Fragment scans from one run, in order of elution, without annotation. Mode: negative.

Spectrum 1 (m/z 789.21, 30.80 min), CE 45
#mass/charge  Int.
789.21  999
775.12  106
584.82  93
764.84  90
248.35  85
320.15  81
181.56  80
647.37  80
210.26  76
130.10  74

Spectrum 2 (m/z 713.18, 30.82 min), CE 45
#mass/charge  Int.
713.18  999
669.19  272
105.31  250
127.23  213
265.26  208
284.00  206
120.20  185
310.44  185
190.28  185
465.81  183
101.97  180
119.95  172
573.99  170
333.73  166

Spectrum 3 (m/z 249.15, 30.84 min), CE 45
#mass/charge  Int.
249.15  999
101.16  671
100.29  608
135.17  598
101.60  596
186.29  587
211.68  553
210.65  540
103.92  523
222.83  520
112.93  476
112.93  472

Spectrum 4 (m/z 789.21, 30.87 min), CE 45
#mass/charge  Int.
789.21  999
765.89  109
105.61  106
446.27  100
597.82  98
102.20  96
391.76  95
586.62  93
225.24  91
269.43  91
345.95  84
247.68  84
204.90  82
236.20  81
190.88  81
628.07  81
106.70  79
167.50  77
149.14  77
107.03  76
515.04  73
119.71  73
242.25  73
107.03  70

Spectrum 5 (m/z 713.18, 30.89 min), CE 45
#mass/charge  Int.
713.18  999
669.18  320
633.87  270
348.67  265
186.00  246
382.24  230
179.58  229
131.95  225
567.03  225
188.58  217
705.73  211
171.13  210
496.25  210
335.34  209
139.37  194

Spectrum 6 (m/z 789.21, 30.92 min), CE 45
#mass/charge  Int.
789.21  999
102.64  98
331.47  96
317.82  95
409.98  94
132.02  94
326.95  93
149.52  92
117.68  90
215.02  90
148.24  85
631.51  85
189.63  84
134.88  82
329.66  81
118.91  81
152.38  81
320.21  80
362.42  76
462.02  72

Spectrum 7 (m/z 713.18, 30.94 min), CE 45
#mass/charge  Int.
713.18  999
196.94  305
690.79  304
176.86  295
182.04  290
547.92  279
248.22  275
194.93  275
346.37  269
286.71  265
164.48  254
126.63  254
478.07  251
455.84  250
413.04  244
463.93  238
417.38  233

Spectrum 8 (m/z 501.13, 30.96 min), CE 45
#mass/charge  Int.
501.13  999
293.25  269
114.92  242
263.51  241
326.60  231
111.77  222
175.52  221
155.12  217
233.85  210
183.79  209
124.33  207
115.62  203
186.68  200
185.95  198
411.98  195
121.45  193
265.69  191
419.01  190
217.44  173

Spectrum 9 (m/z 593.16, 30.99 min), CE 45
#mass/charge  Int.
593.16  999
286.61  179
449.55  173
322.56  171
244.00  166
342.91  161
180.54  159
324.08  157
249.13  156
158.98  151
159.35  145

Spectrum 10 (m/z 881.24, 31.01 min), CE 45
#mass/charge  Int.
881.24  999
101.16  307
486.58  286
677.44  264
222.27  263
419.81  260
103.24  252
232.72  247
160.01  245
253.97  241
220.16  233
382.72  227

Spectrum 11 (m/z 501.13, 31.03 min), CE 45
#mass/charge  Int.
501.13  999
126.08  468
123.85  393
140.77  384
188.50  381
288.33  369
143.95  367
147.27  361
135.28  354
106.26  347
136.79  340
439.61  339
115.39  338
226.81  329
243.76  327
208.81  312

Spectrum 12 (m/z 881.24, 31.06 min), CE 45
#mass/charge  Int.
881.23  999
130.65  317
285.83  291
490.02  286
101.75  270
109.44  251
134.48  250
119.64  248
136.22  237
595.00  232
119.93  228
370.90  225

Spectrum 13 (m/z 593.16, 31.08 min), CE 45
#mass/charge  Int.
593.16  999
214.52  213
191.34  210
454.78  206
471.45  203
241.78  200
167.15  198
449.45  194
501.27  189
308.41  189
129.94  183
201.81  178
166.49  176
152.72  174
543.35  171
202.17  163
137.13  162
104.09  157

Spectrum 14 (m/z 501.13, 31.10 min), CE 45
#mass/charge  Int.
501.13  999
100.40  388
259.86  352
445.50  349
212.77  339
491.90  338
373.29  334
426.21  322
413.46  316
166.15  311
120.50  308
140.04  306
114.09  247

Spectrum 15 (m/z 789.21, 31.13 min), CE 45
#mass/charge  Int.
789.21  999
736.34  131
142.23  129
127.26  129
144.38  127
163.46  119
114.32  116
548.52  115
143.75  114
291.14  113
212.00  113
362.78  111
735.69  110
213.53  110
121.01  109
124.65  109
120.29  109
107.05  108
113.40  106
157.95  106
387.43  104
276.81  102
101.13  101

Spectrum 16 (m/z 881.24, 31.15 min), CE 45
#mass/charge  Int.
881.24  999
323.26  328
704.38  328
172.42  302
284.61  295
189.02  291
539.67  278
107.66  276
656.56  265
317.18  260
471.81  257
561.27  248
652.86  245
448.45  234
120.79  224
257.18  219
257.17  214

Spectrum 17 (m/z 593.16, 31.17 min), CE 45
#mass/charge  Int.
593.16  999
107.20  287
169.27  262
277.17  261
298.25  252
534.85  247
178.26  246
315.85  243
169.06  238
289.43  231
161.32  225
568.80  216
152.32  209

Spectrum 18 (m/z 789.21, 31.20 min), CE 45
#mass/charge  Int.
789.21  999
183.02  246
325.04  234
444.92  215
113.01  201
344.94  200
256.93  186
133.69  175
106.23  172
101.24  157

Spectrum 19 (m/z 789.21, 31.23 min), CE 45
#mass/charge  Int.
789.21  999
387.92  175
124.71  170
333.87  157
127.37  156
355.20  155
141.90  154
241.50  153
407.31  148
198.43  145
152.30  145
315.90  144
593.68  142
724.54  140
363.34  138
122.70  136
446.48  132
297.69  132

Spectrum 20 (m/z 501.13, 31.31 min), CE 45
#mass/charge  Int.
501.13  999
188.97  289
249.26  233
222.11  216
348.60  201
125.94  193
463.84  179

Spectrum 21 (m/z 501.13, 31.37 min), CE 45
#mass/charge  Int.
501.14  999
110.73  353
317.06  346
118.47  335
142.93  335
130.93  334
171.33  334
130.20  331
334.46  315
488.08  306
214.36  287
213.93  280
135.01  279
151.64  267
151.63  264
415.00  264
100.30  263
444.73  263
167.35  258

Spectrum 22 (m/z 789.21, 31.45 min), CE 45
#mass/charge  Int.
789.21  999
466.15  750
599.81  708
221.57  685
153.70  667
101.58  652
144.67  650
447.03  644
204.49  599
332.14  593
302.30  584
233.34  579
294.86  565
241.34  565
613.93  561
194.45  533
110.54  533
146.66  521
239.67  510

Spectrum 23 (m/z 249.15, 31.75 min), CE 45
#mass/charge  Int.
197.70  999
125.15  922
118.38  905
214.63  888
240.01  866
168.02  866
115.57  845
137.94  842
154.32  840
124.34  836
141.00  822

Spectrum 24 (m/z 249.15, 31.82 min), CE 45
#mass/charge  Int.
143.83  999
165.50  913
120.95  885
189.71  875
134.00  863
119.55  795

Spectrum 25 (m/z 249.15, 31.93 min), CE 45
#mass/charge  Int.
249.15  999
132.18  443
209.75  421
137.25  405
140.75  353
107.52  343
125.86  332
115.15  326
120.95  319
213.85  295

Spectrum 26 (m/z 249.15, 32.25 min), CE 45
#mass/charge  Int.
107.36  999
237.48  974
131.75  937
177.69  931
112.77  898
153.38  835
182.69  809

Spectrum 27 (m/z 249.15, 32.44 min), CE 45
#mass/charge  Int.
219.52  999
139.92  996
135.83  990

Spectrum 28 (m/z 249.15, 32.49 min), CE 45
#mass/charge  Int.
249.15  999
150.70  487
149.64  481
169.97  479
194.74  475
211.84  465
220.18  447
205.43  445
117.55  444
152.67  427
180.36  411
111.35  409
215.14  376
215.13  367

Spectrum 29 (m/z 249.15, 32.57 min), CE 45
#mass/charge  Int.
131.44  999
217.31  913
245.19  894
120.83  881
101.02  872
120.39  853
191.57  847
214.01  823
131.72  785
178.28  782
149.89  781

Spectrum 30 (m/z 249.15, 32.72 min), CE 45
#mass/charge  Int.
137.61  999
216.13  924
222.20  831
103.41  791
105.60  759

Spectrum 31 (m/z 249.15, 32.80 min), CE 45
#mass/charge  Int.
106.43  999
173.99  911
105.06  879
154.75  827
102.09  818
221.98  809
162.34  793
199.64  775
129.71  742

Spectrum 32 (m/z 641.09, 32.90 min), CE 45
#mass/charge  Int.
356.51  999
222.89  933
111.30  922
107.14  895
221.95  879
500.90  875
104.29  860
300.21  848
137.67  838
121.44  835
107.27  823
110.90  806
230.16  806

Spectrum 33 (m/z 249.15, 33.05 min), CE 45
#mass/charge  Int.
166.10  999
187.99  939
114.06  917
157.35  894
118.48  877
168.75  847
140.87  762

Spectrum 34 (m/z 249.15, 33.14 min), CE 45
#mass/charge  Int.
249.15  999
125.05  684
118.66  681
214.34  654
148.39  633
130.11  631
185.07  624

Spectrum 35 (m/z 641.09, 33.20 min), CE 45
#mass/charge  Int.
159.49  999
126.72  925
468.57  866
266.04  865
233.54  852
211.64  848
300.33  832
224.30  816
147.20  810
110.81  804
133.20  797
147.42  794
149.56  792
150.35  776
176.62  770
535.30  766
111.86  755
284.71  748
104.51  681

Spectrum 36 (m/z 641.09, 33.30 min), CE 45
#mass/charge  Int.
359.84  999
401.15  855
502.92  773
121.00  767
230.33  745
168.35  742
128.54  716
117.72  709
203.70  709
139.80  692
577.14  691
238.46  686
116.17  680
125.39  623

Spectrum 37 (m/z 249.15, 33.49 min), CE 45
#mass/charge  Int.
115.66  999
230.19  863
190.89  799
155.73  731
141.70  678

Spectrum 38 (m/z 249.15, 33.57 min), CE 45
#mass/charge  Int.
247.01  999
149.64  994
201.26  955
126.27  945
184.29  942
104.33  866
122.20  863

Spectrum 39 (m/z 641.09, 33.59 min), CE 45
#mass/charge  Int.
405.66  999
164.93  830
105.10  793
163.70  777
119.28  770
123.09  755
125.19  746
113.62  744
248.62  741
136.01  703
106.39  691
440.09  673
131.26  671
349.47  662
130.05  641
112.30  622

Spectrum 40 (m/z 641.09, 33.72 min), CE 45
#mass/charge  Int.
260.78  999
619.26  741
210.70  736
500.73  733
534.23  733
421.37  722
268.26  718
221.33  716
131.01  714
136.36  708
142.90  705
101.96  687
263.29  683
159.48  676
108.45  674
495.33  666
280.87  663
107.23  640
137.34  624
115.37  604

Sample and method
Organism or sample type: Hevea confusa
Instrument: Thermo LTQ XL
Study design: Latex lipidomes of six Hevea species and varieties were compared to find lipid differences that may underlie latex properties. H. brasiliensis was compared with related Hevea species, using three biological replicates per sample.
Material: latex
Method: negative mode, reversed phase C18
Sample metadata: species: H. confusa; sample source: Latex; chromatography: Reversed phase; CERI L-column3 C18 Metal-Free column (100 x 2mm, 2µm)
Title: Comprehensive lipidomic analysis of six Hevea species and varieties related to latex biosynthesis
